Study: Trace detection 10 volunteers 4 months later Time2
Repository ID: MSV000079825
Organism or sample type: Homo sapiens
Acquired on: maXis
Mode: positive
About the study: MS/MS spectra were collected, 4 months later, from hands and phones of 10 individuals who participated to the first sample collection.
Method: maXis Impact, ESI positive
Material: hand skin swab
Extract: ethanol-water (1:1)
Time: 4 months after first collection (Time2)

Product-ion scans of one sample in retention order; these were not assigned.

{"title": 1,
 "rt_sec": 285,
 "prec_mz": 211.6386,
 "mz_values": [200.1297, 191.1262, 147.1132, 209.1321, 203.0265, 175.1135, 133.0984, 208.7721, 172.1501, 208.1314, 151.1173, 95.0877, 170.0467, 193.1259, 144.0005, 138.0614, 162.0079, 167.1036],
 "intensity_values": [999, 561, 534, 525, 336, 285, 281, 267, 262, 253, 249, 239, 235, 230, 216, 207, 207, 207]}

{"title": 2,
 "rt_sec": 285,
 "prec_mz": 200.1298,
 "mz_values": [200.1298, 178.0995, 191.1291, 172.9920, 158.9611, 183.1493, 135.1098],
 "intensity_values": [999, 481, 451, 428, 421, 293, 210]}

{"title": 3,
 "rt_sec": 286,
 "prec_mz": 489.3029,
 "mz_values": [489.2987, 430.3003, 281.1426, 487.3349, 212.0573, 133.0817, 415.3069, 125.0961, 487.2590, 195.1195, 133.1024, 387.2567, 399.2263, 325.1985, 283.1584, 486.9150, 487.2940, 195.0639],
 "intensity_values": [999, 216, 171, 154, 149, 147, 141, 136, 134, 132, 128, 128, 128, 125, 123, 123, 121, 117]}

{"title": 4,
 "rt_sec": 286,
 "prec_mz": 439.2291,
 "mz_values": [433.2074, 169.0438, 398.1057, 402.2222, 196.0714, 301.1894, 319.2800, 391.2696, 437.2814, 312.2238, 87.0761, 334.2691, 408.1713, 356.8671, 437.3221, 414.1113, 419.1855, 240.2303],
 "intensity_values": [999, 971, 971, 956, 885, 871, 871, 871, 871, 857, 842, 842, 842, 828, 814, 799, 799, 771]}

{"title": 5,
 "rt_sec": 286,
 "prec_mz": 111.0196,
 "mz_values": [88.0220, 109.0228, 111.0184, 88.0052, 97.0089, 97.0246, 98.9651, 100.0113],
 "intensity_values": [999, 473, 436, 421, 421, 421, 270, 90]}

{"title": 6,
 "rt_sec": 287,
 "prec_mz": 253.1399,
 "mz_values": [253.1405, 159.0853, 139.1087, 101.0589, 211.1685, 225.1113, 187.8957, 232.0194, 187.1026, 82.9439, 220.0372, 200.1274, 209.1317, 166.9981, 243.2069, 210.1402, 227.0624, 195.0829],
 "intensity_values": [999, 174, 157, 152, 150, 145, 140, 138, 133, 131, 131, 121, 121, 114, 111, 104, 104, 99]}

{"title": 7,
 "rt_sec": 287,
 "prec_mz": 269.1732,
 "mz_values": [223.1304, 269.1716, 208.1227, 193.1313, 189.7910, 250.1113, 256.1017, 121.0360, 175.0871, 167.0444, 149.1324, 151.1068, 195.0110, 235.2195, 159.0853, 226.1098, 109.1017, 224.9173],
 "intensity_values": [999, 944, 455, 441, 427, 407, 393, 386, 372, 365, 358, 358, 351, 344, 338, 331, 324, 317]}

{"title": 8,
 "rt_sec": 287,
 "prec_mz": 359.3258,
 "mz_values": [240.2331, 359.3271, 241.2324, 115.0826, 155.1414, 163.0011, 301.1514, 117.0128, 324.2230, 340.2558, 294.2905, 326.1251, 141.9919, 171.0993, 295.2267, 123.0765, 237.1280, 161.0139],
 "intensity_values": [999, 354, 301, 129, 111, 107, 92, 91, 86, 85, 83, 79, 75, 75, 74, 71, 68, 66]}

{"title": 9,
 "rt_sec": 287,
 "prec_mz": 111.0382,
 "mz_values": [100.0106, 88.0202, 109.0456, 81.9825, 105.0123, 101.0109, 82.0203, 100.0291, 97.0295, 91.0255, 87.9996, 86.9962, 91.0938, 108.8773],
 "intensity_values": [999, 672, 672, 594, 577, 525, 517, 517, 491, 439, 396, 293, 215, 198]}

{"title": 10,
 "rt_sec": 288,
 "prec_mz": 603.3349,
 "mz_values": [603.3360, 601.3720, 600.2523, 167.0649, 84.0880, 565.6535, 505.3686, 267.1685, 304.1497, 594.2644, 240.2312, 345.2150, 421.6785, 552.3516, 209.1144, 384.1923, 417.1340, 447.3088],
 "intensity_values": [999, 224, 163, 153, 146, 144, 140, 136, 134, 134, 127, 123, 123, 123, 121, 121, 121, 119]}

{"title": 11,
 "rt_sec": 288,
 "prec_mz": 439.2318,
 "mz_values": [437.2536, 437.2234, 367.2314, 131.0713, 303.1787, 391.1001, 432.3007, 109.0664, 125.1013, 326.2293, 205.1930, 423.2657, 251.1321, 421.3475, 421.3204, 320.2952, 334.1272, 142.1295],
 "intensity_values": [999, 937, 458, 451, 451, 437, 430, 423, 423, 423, 409, 402, 395, 395, 389, 381, 381, 375]}

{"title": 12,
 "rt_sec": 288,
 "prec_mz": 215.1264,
 "mz_values": [105.0537, 202.0860, 203.0836, 149.9354, 114.0905, 137.1042, 188.0730, 192.1258, 198.1025, 178.1658, 209.1028, 155.1066, 81.0678, 96.0839, 166.0837, 194.1005, 152.0140, 180.9579],
 "intensity_values": [999, 206, 149, 142, 135, 130, 130, 130, 127, 122, 122, 110, 105, 98, 98, 91, 71, 64]}

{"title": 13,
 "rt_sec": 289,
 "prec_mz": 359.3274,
 "mz_values": [359.3250, 240.2316, 357.2055, 264.1259, 241.2357, 269.1271, 237.2689, 239.1087, 184.1795, 155.1413, 193.1589, 97.1010, 214.1316, 225.1620, 99.0443, 254.2471, 277.1823, 147.1146],
 "intensity_values": [999, 734, 262, 242, 239, 233, 207, 207, 197, 188, 188, 181, 181, 181, 178, 178, 178, 175]}

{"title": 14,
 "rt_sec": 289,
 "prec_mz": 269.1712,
 "mz_values": [269.1680, 223.1265, 250.1144, 235.1706, 224.1359, 136.0506, 218.1077, 207.0932, 213.0670, 83.0708, 189.0896, 249.1169, 240.2462, 252.1708, 127.1119, 142.1626, 151.1148, 197.1345],
 "intensity_values": [999, 526, 305, 292, 279, 270, 270, 265, 265, 256, 256, 230, 225, 221, 217, 208, 208, 208]}

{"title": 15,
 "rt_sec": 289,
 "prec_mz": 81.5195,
 "mz_values": [79.0160, 79.0750],
 "intensity_values": [999, 293]}

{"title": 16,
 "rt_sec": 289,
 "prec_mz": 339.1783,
 "mz_values": [339.1816, 337.2141, 254.1530, 172.1161, 223.1567, 215.1375, 202.0945, 252.9267, 129.0897, 209.0856, 246.1300, 295.2266, 321.1520, 303.1509, 160.0959, 337.0983, 337.2411, 270.2416],
 "intensity_values": [999, 777, 651, 459, 459, 429, 414, 407, 385, 385, 385, 385, 377, 370, 363, 363, 363, 355]}

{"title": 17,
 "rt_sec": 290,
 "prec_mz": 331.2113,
 "mz_values": [171.0985, 189.1178, 313.1964, 207.0617, 285.0907, 107.0843, 195.1778, 236.1513, 185.1504, 200.0964, 139.0770, 155.0719, 125.0967, 188.1330, 278.1805, 163.0786, 311.3135, 277.2121],
 "intensity_values": [999, 955, 575, 443, 443, 437, 425, 418, 412, 400, 393, 393, 387, 381, 381, 375, 375, 368]}

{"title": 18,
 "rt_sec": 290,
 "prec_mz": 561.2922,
 "mz_values": [227.1278, 171.1017, 543.2803, 373.1869, 397.2219, 245.1394, 559.3641, 415.2344, 561.2993, 355.1714, 162.0990, 307.1908, 366.2252, 525.3052, 558.7686, 319.1970, 339.1186, 377.2065],
 "intensity_values": [999, 656, 596, 569, 553, 387, 371, 324, 320, 296, 288, 280, 269, 269, 265, 253, 245, 245]}

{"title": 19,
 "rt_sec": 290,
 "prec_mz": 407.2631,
 "mz_values": [105.0551, 281.1559, 331.1073, 398.1969, 147.0809, 209.0942, 369.3701, 241.1597, 304.1948, 324.1466, 338.1664, 372.1295, 95.0450, 326.0999, 252.1297, 291.1612, 359.2395, 147.1195],
 "intensity_values": [999, 645, 628, 610, 557, 557, 557, 548, 530, 530, 530, 530, 513, 513, 504, 504, 495, 477]}

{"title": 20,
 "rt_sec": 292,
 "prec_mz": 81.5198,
 "mz_values": [79.0172],
 "intensity_values": [999]}

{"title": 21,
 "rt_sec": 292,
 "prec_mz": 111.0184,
 "mz_values": [91.0315, 97.0089, 79.0166, 88.0221, 97.0285, 90.0049, 100.0119, 100.0332, 90.9951, 91.1090],
 "intensity_values": [999, 695, 666, 666, 571, 561, 400, 314, 200, 67]}

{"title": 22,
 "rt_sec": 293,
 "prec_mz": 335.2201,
 "mz_values": [335.2170, 245.2159, 199.1009, 200.1273, 85.0302, 299.1962, 279.2237, 293.1102, 239.1702, 137.0529, 200.0484, 209.0625, 314.1642, 196.0601, 209.1431, 293.1681, 267.1261, 123.0543],
 "intensity_values": [999, 442, 315, 292, 283, 269, 260, 260, 251, 246, 246, 246, 242, 233, 233, 233, 228, 224]}

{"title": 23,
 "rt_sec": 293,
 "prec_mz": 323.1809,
 "mz_values": [323.1850, 321.1930, 282.1144, 321.1582, 187.0508, 321.1127, 280.2422, 303.1958, 321.2195, 215.1199, 276.2089, 223.0959, 147.0422, 181.0784, 321.1689, 289.1575, 307.1558, 311.2362],
 "intensity_values": [999, 537, 396, 302, 292, 283, 278, 273, 254, 240, 240, 236, 231, 231, 231, 221, 212, 212]}

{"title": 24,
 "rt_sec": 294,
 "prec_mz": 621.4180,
 "mz_values": [621.4174, 353.1374, 619.2999, 619.3473, 171.0939, 431.2299, 355.1409, 339.1696, 187.0970, 303.1437, 365.1516, 123.1139, 287.1338, 395.2078, 245.1472, 109.1099, 308.8671, 271.1483],
 "intensity_values": [999, 149, 81, 54, 38, 35, 35, 34, 34, 30, 29, 29, 29, 29, 28, 28, 28, 28]}

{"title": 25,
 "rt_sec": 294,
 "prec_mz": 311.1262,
 "mz_values": [311.1261, 142.9362, 183.1686, 309.1486, 283.1548, 290.1430, 289.1235, 215.0585, 129.0895, 181.0515, 133.1045, 98.9848, 291.1847, 281.1589, 155.1099, 161.0591, 211.1047, 135.1050],
 "intensity_values": [999, 389, 140, 106, 98, 90, 88, 78, 75, 75, 71, 70, 70, 69, 67, 66, 66, 65]}

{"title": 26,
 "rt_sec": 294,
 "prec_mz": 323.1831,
 "mz_values": [323.1844, 314.1393, 211.0960, 184.9742, 113.0638, 239.0316, 315.2161, 133.1045, 195.0692, 243.1104, 283.1190, 172.9386, 179.1046, 223.0643, 158.0200, 129.0782, 136.9198, 240.2270],
 "intensity_values": [999, 283, 275, 270, 262, 262, 262, 258, 254, 254, 254, 225, 221, 221, 216, 208, 200, 196]}

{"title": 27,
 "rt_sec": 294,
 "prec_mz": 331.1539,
 "mz_values": [148.9864, 331.1554, 296.1914, 209.0969, 312.1495, 311.1517, 297.1478, 203.9176, 251.1973, 144.0791, 295.2183, 136.9201, 219.8834, 147.0952, 329.1835, 312.2726, 266.1705, 284.1637],
 "intensity_values": [999, 760, 393, 293, 289, 281, 262, 259, 247, 243, 243, 228, 228, 224, 224, 220, 216, 216]}

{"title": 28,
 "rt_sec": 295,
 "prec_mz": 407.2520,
 "mz_values": [407.2536, 139.0520, 115.9616, 341.1301, 213.9379, 359.1449, 389.2466, 366.1504, 136.9224, 405.2393, 241.1082, 166.0887, 364.1436, 323.1127, 400.1449, 147.1217, 204.9762, 162.9997],
 "intensity_values": [999, 765, 710, 671, 664, 632, 625, 578, 570, 546, 531, 508, 508, 500, 500, 492, 476, 469]}

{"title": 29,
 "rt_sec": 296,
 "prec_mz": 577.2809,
 "mz_values": [311.1262, 312.1259, 142.9376, 329.1280, 263.0793, 313.1216, 446.2439, 477.4401, 539.2833, 387.1947, 559.3138, 143.9334, 443.1927, 522.7487, 547.2271, 255.1468, 295.7155, 394.2390],
 "intensity_values": [999, 156, 140, 70, 68, 63, 36, 33, 33, 32, 30, 30, 30, 30, 29, 28, 28, 28]}

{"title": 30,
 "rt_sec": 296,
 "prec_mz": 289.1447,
 "mz_values": [120.9575, 183.1490, 135.0746, 115.0810, 124.1273, 161.0844, 235.2100, 88.0798, 217.1957, 97.0970, 155.1095, 205.0616, 143.0918, 251.2075, 216.2451, 122.9571, 121.0950, 138.1010],
 "intensity_values": [999, 663, 654, 581, 536, 536, 500, 481, 481, 472, 472, 472, 463, 463, 454, 436, 390, 390]}

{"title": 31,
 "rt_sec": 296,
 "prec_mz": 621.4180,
 "mz_values": [621.4182, 311.1221, 602.3354, 263.0785, 297.2037, 353.1390, 579.6016, 323.2093, 138.1384, 261.9308, 619.2869, 321.1481, 619.3427, 449.2887, 615.7330, 313.1220, 333.2070, 207.1015],
 "intensity_values": [999, 242, 145, 127, 122, 117, 108, 107, 98, 98, 98, 93, 90, 87, 85, 84, 84, 82]}

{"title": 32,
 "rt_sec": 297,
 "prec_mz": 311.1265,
 "mz_values": [311.1272, 101.0628, 293.2147, 229.0789, 135.0449, 191.1503, 93.0703, 283.1012, 109.1016, 125.0982, 217.0770, 167.1391, 291.1948, 135.1212, 195.1387, 309.1481, 107.0533, 167.1059],
 "intensity_values": [999, 274, 224, 212, 203, 203, 200, 191, 184, 178, 178, 175, 175, 163, 163, 163, 160, 160]}

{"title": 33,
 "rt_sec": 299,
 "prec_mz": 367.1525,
 "mz_values": [367.1524, 166.9756, 245.1536, 184.1743, 348.2542, 346.7433, 95.0914, 105.0733, 111.0833, 184.1938, 365.2263, 183.1732, 168.9711, 151.1122, 153.0806, 349.2614, 161.0894, 307.2148],
 "intensity_values": [999, 236, 55, 52, 45, 44, 39, 39, 38, 37, 34, 34, 31, 30, 30, 30, 29, 29]}

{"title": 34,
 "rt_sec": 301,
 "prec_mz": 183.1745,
 "mz_values": [183.1717, 95.0848, 109.0986, 123.1165, 85.0689, 110.1038, 85.0957, 85.1130, 102.0919, 165.0874, 167.1162, 83.0834, 156.1448, 99.0819, 141.9633, 99.1176, 113.1337],
 "intensity_values": [999, 825, 661, 391, 319, 314, 304, 304, 304, 294, 294, 280, 280, 275, 275, 270, 256]}

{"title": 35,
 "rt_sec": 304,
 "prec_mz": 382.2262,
 "mz_values": [363.2379, 380.2841, 164.0816, 275.1451, 379.1302, 160.9559, 341.2148, 184.1792, 261.1330, 109.0997, 179.0969, 277.1626, 327.1503, 183.1767, 188.1441, 241.2031, 95.0508, 311.2330],
 "intensity_values": [999, 637, 560, 560, 508, 500, 482, 474, 474, 456, 456, 456, 448, 439, 439, 439, 422, 422]}

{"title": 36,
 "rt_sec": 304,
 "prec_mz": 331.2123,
 "mz_values": [115.0383, 125.0561, 181.1559, 215.1241, 87.0489, 199.1670, 313.1957, 133.0474, 238.0975, 329.1789, 169.1577, 197.1326, 259.1397, 200.1218, 187.1218, 191.1424, 217.1769, 182.1675],
 "intensity_values": [999, 500, 406, 377, 276, 276, 272, 227, 224, 216, 209, 201, 201, 198, 190, 190, 186, 183]}

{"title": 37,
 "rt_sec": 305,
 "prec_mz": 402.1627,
 "mz_values": [379.1463, 361.1347, 397.1554, 257.1426, 214.9877, 345.1693, 239.1319, 275.1551, 178.9663, 196.9803, 381.1494, 276.1541, 163.0078, 398.1518, 380.1434, 402.1664, 293.1623, 349.2685],
 "intensity_values": [999, 330, 314, 310, 234, 232, 217, 204, 195, 179, 152, 143, 127, 119, 98, 88, 86, 86]}

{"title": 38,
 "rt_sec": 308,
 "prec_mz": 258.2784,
 "mz_values": [258.2793, 97.1050, 131.1328, 228.1193, 131.1077, 222.2064, 239.1981, 117.0860],
 "intensity_values": [999, 163, 158, 132, 122, 76, 53, 33]}

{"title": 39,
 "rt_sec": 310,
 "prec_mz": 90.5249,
 "mz_values": [88.0232, 79.5199, 79.0202],
 "intensity_values": [999, 759, 461]}

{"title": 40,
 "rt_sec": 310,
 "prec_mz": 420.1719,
 "mz_values": [379.1450, 397.1491, 361.1336, 388.1527, 418.2772, 316.1326, 239.1302, 417.2870, 275.1522, 275.1849, 379.2157, 128.0090, 160.9711, 382.2369, 323.2279, 205.0878, 290.2013, 240.1288],
 "intensity_values": [999, 711, 556, 537, 521, 420, 369, 342, 307, 291, 280, 276, 276, 272, 264, 257, 257, 253]}

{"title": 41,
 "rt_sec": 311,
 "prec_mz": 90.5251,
 "mz_values": [79.0177, 90.5249, 88.0202, 80.4329],
 "intensity_values": [999, 419, 376, 154]}

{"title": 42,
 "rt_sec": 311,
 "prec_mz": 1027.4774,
 "mz_values": [705.2990, 706.3015, 367.1519, 383.1185, 707.2876, 505.1257, 583.2899, 707.2976, 368.1606, 702.2980, 402.1361, 584.2917, 689.3348, 345.1635, 627.3889, 338.9496, 384.1241, 601.2981],
 "intensity_values": [999, 427, 296, 246, 170, 167, 162, 127, 96, 87, 80, 80, 77, 76, 73, 73, 70, 70]}

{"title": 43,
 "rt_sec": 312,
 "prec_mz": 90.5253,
 "mz_values": [88.0239, 79.0159, 88.0687],
 "intensity_values": [999, 976, 101]}

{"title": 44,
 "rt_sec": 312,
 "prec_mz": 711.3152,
 "mz_values": [367.1521, 711.3142, 368.1539, 367.2098, 503.1767, 369.1529, 351.1844, 166.9739, 326.9725, 709.4447, 707.2908, 345.1708, 393.3011, 705.3002, 277.1954, 616.3608, 401.1371, 392.2187],
 "intensity_values": [999, 682, 298, 165, 119, 110, 93, 90, 85, 82, 81, 79, 75, 68, 66, 66, 66, 64]}

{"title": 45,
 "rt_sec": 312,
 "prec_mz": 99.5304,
 "mz_values": [79.0166, 82.0131, 81.9608, 91.0026],
 "intensity_values": [999, 962, 907, 333]}

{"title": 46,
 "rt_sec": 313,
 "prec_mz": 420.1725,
 "mz_values": [275.1504, 379.1414, 380.1395, 397.1701, 178.9731, 418.2518, 139.0502, 379.0967, 417.1338, 222.1826, 121.1104, 149.0278, 250.0860, 277.2021, 290.2008, 388.1421, 185.1585, 370.1366],
 "intensity_values": [999, 956, 758, 758, 687, 687, 531, 503, 496, 453, 446, 446, 439, 439, 439, 439, 432, 432]}

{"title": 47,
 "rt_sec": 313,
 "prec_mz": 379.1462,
 "mz_values": [379.1455, 196.9815, 160.9605, 187.0672, 275.1512, 307.2360, 276.1229, 159.1166, 111.0834, 275.2043, 109.0975, 239.1339, 133.0886, 291.1984, 198.9718, 257.1373, 269.0781, 222.0965],
 "intensity_values": [999, 395, 356, 287, 269, 269, 265, 261, 252, 243, 239, 235, 226, 226, 221, 221, 221, 217]}

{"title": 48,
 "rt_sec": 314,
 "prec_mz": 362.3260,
 "mz_values": [362.3273, 183.1746, 120.1025, 323.1884, 102.0911, 346.1884, 109.1038, 214.9904, 199.1742, 160.9590, 360.0022, 163.0050, 214.1172, 165.1311, 195.0918, 283.1050, 181.1509, 196.9726],
 "intensity_values": [999, 162, 107, 83, 70, 67, 59, 55, 45, 44, 43, 40, 39, 36, 36, 36, 35, 35]}

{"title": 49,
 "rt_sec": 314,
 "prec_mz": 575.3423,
 "mz_values": [227.1270, 387.2390, 369.2243, 288.2525, 539.3156, 388.2365, 230.2449, 557.3351, 189.1144, 415.2346, 155.0993, 554.7727, 558.3514, 143.1040, 107.0844, 417.2333, 259.1551, 292.2049],
 "intensity_values": [999, 905, 581, 553, 450, 377, 369, 356, 332, 323, 303, 299, 299, 274, 270, 270, 266, 266]}

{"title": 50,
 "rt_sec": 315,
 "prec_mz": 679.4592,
 "mz_values": [679.4597, 268.2612, 546.3005, 367.1515, 379.1400, 368.1579, 677.4255, 306.1245, 387.2294, 133.0825, 336.9828, 501.1500, 519.1611, 677.3737, 166.0889, 393.1972, 123.1106, 275.1683],
 "intensity_values": [999, 167, 167, 130, 128, 104, 99, 83, 83, 82, 82, 77, 76, 75, 73, 68, 67, 67]}

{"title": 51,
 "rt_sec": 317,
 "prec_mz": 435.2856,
 "mz_values": [435.2830, 417.2779, 121.0375, 418.2658, 139.0481, 367.1593, 352.1602, 119.0820, 183.1741, 125.8338, 131.0688, 185.1559, 223.1506, 391.1313, 414.1716, 432.7693, 229.0066, 390.1558],
 "intensity_values": [999, 694, 323, 320, 231, 206, 188, 183, 183, 178, 178, 178, 173, 173, 173, 173, 165, 163]}

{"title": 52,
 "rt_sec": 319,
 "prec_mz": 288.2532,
 "mz_values": [106.0856, 268.2663, 270.2730, 269.2693, 227.1990, 198.1975, 164.1042, 164.9440, 183.1139, 239.2521, 234.1033, 88.0736, 159.1151, 240.2546, 239.2808, 286.2743, 241.1407, 150.9727],
 "intensity_values": [999, 755, 712, 564, 311, 306, 277, 272, 244, 234, 220, 215, 215, 215, 210, 186, 177, 167]}

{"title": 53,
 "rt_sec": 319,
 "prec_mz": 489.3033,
 "mz_values": [489.3022, 487.3282, 275.1512, 478.2447, 431.7043, 330.2924, 293.1269, 183.1893, 157.0981, 379.1515, 481.2175, 154.1091, 221.1541, 329.2264, 305.2122, 239.1269, 171.0054, 189.1058],
 "intensity_values": [999, 168, 122, 98, 97, 96, 88, 86, 83, 83, 83, 81, 81, 81, 76, 74, 73, 73]}

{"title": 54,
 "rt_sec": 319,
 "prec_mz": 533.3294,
 "mz_values": [533.3266, 531.2967, 530.3658, 513.3763, 531.3505, 242.8280, 277.1653, 259.1455, 225.1050, 417.2187, 165.0463, 187.0669, 433.2149, 443.2722, 464.1915, 511.3311, 133.0837, 143.1037],
 "intensity_values": [999, 132, 100, 91, 81, 73, 70, 65, 64, 62, 61, 60, 60, 60, 60, 59, 58, 58]}

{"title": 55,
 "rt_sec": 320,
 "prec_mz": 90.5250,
 "mz_values": [88.0222, 79.0161, 88.0014, 89.0219],
 "intensity_values": [999, 459, 294, 193]}

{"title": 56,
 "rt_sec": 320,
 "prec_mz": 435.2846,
 "mz_values": [435.2846, 367.1490, 417.2704, 121.0413, 139.0505, 418.2778, 433.2785, 103.0714, 137.0482, 411.1731, 165.1256, 217.0594, 185.1506, 241.0389, 242.2268, 295.2570, 147.0759, 277.1024],
 "intensity_values": [999, 270, 253, 176, 140, 138, 91, 86, 86, 86, 84, 82, 77, 77, 75, 71, 68, 68]}

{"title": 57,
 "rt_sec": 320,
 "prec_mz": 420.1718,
 "mz_values": [379.1447, 361.1427, 185.1529, 341.2645, 362.1361, 160.9581, 275.1496, 151.0755, 257.1441, 415.1368, 383.1767, 288.0585, 158.0675, 177.0569, 380.1533, 337.1274, 281.1423, 283.1547],
 "intensity_values": [999, 802, 778, 712, 712, 696, 655, 631, 631, 606, 581, 573, 565, 557, 549, 540, 516, 500]}

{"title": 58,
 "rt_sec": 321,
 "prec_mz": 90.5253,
 "mz_values": [88.0575, 88.0226, 88.0071, 81.0696],
 "intensity_values": [999, 852, 515, 158]}

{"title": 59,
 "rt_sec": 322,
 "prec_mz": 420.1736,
 "mz_values": [379.1471, 397.1092, 381.1518, 361.1339, 397.1486, 245.1052, 316.1499, 337.1095, 279.0541, 151.1123, 179.0781, 319.2858, 174.9791, 178.9662, 343.2320, 257.1444, 133.0978, 249.0517],
 "intensity_values": [999, 349, 278, 274, 261, 238, 238, 212, 209, 206, 206, 202, 196, 196, 196, 193, 189, 189]}

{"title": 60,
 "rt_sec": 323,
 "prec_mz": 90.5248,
 "mz_values": [88.0228, 90.5263, 79.0175, 87.5074, 80.1511, 81.8815, 83.6505],
 "intensity_values": [999, 683, 490, 266, 158, 85, 66]}

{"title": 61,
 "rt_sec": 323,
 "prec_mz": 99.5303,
 "mz_values": [88.0033, 88.0214, 79.0166, 97.0265],
 "intensity_values": [999, 623, 504, 495]}

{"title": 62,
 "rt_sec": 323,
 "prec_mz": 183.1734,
 "mz_values": [183.1770, 95.0821, 127.9772, 160.0505, 84.0843, 112.0862, 83.0890, 126.9661, 124.1185, 171.0680, 85.1013, 109.1000, 125.0893, 143.9574, 164.1528, 162.0103, 110.1018, 155.0669],
 "intensity_values": [999, 991, 719, 677, 567, 550, 500, 491, 466, 466, 457, 440, 440, 423, 423, 406, 390, 381]}

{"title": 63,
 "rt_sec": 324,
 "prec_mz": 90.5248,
 "mz_values": [79.0194, 88.0234, 80.0336, 82.0203, 79.0697],
 "intensity_values": [999, 738, 223, 116, 81]}

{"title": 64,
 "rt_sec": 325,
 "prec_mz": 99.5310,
 "mz_values": [79.0179, 97.0309, 88.0033, 82.0121, 97.0068, 97.9895],
 "intensity_values": [999, 623, 526, 488, 488, 330]}

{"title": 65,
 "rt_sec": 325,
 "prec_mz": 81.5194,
 "mz_values": [79.0185],
 "intensity_values": [999]}

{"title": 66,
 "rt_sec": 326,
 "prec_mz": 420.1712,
 "mz_values": [239.1266, 398.1538, 361.1322, 351.2168, 412.1903, 420.1761, 289.1614, 236.1363, 380.1521, 234.9329, 318.2823, 379.1484, 264.1004, 275.1490, 363.6669, 241.9921, 300.1407, 397.1555],
 "intensity_values": [999, 821, 811, 758, 740, 713, 705, 696, 696, 687, 669, 633, 624, 615, 615, 589, 589, 571]}

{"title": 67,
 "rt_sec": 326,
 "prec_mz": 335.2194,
 "mz_values": [335.2201, 333.2062, 251.1514, 333.1820, 310.0967, 179.1023, 163.0432, 312.1221, 237.1834, 299.1554, 219.0171, 170.0962, 119.0910, 235.0611, 242.1004, 229.1183, 291.0733, 118.0745],
 "intensity_values": [999, 682, 339, 333, 322, 317, 311, 311, 306, 306, 300, 295, 289, 289, 289, 284, 279, 273]}

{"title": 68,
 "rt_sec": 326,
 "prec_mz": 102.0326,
 "mz_values": [88.0219, 79.0168, 100.0293, 97.0267, 91.0256, 78.9831, 78.9141, 84.9590, 92.0519, 79.9020, 88.0520, 92.8710],
 "intensity_values": [999, 918, 211, 164, 109, 102, 68, 60, 60, 38, 37, 34]}

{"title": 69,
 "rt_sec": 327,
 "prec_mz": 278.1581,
 "mz_values": [95.0883, 151.1453, 128.0151, 96.0898, 109.1017, 175.1135, 260.0279, 261.1845, 258.0356, 129.0152, 163.0279, 137.0950, 123.1119, 207.0905, 83.0836, 132.9877, 176.1501, 237.1557],
 "intensity_values": [999, 865, 598, 543, 543, 503, 496, 496, 488, 472, 464, 440, 401, 370, 346, 330, 322, 299]}

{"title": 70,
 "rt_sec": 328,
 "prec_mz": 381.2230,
 "mz_values": [381.2236, 379.2320, 160.9605, 273.1845, 365.2393, 129.0558, 135.0937, 193.1208, 199.1433, 275.1485, 209.1894, 326.0678, 369.1487, 107.0864, 349.0306, 178.9680, 297.2066, 225.0936],
 "intensity_values": [999, 283, 264, 241, 234, 221, 211, 195, 195, 195, 185, 182, 172, 169, 169, 166, 166, 163]}

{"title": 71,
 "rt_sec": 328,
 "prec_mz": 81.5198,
 "mz_values": [79.0167, 79.5181],
 "intensity_values": [999, 189]}

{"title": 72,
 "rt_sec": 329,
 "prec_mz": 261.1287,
 "mz_values": [261.1294, 203.1438, 118.0658, 242.8999, 195.0028, 82.0257, 239.1120, 167.0547, 236.9442, 250.1303, 243.1915, 221.0717, 151.1614, 90.9742, 240.1903],
 "intensity_values": [999, 512, 405, 307, 287, 282, 266, 261, 230, 230, 225, 210, 200, 195, 159]}

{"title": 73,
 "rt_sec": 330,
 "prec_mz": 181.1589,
 "mz_values": [181.1618, 111.0774, 126.9709, 97.0681, 137.1325, 126.0978, 139.1089, 123.1187, 139.0080, 163.1451, 84.0863],
 "intensity_values": [999, 278, 253, 245, 223, 215, 181, 169, 160, 105, 93]}

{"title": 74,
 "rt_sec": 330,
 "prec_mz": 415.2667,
 "mz_values": [415.2715, 337.0971, 413.3056, 356.2591, 413.2574, 144.0772, 119.0867, 89.0578, 135.1180, 410.1809, 125.0931, 206.0953, 182.0846, 367.1826, 101.1172, 399.3225, 107.0722, 250.0898],
 "intensity_values": [999, 339, 280, 240, 188, 167, 160, 156, 156, 154, 151, 151, 149, 142, 140, 140, 138, 138]}
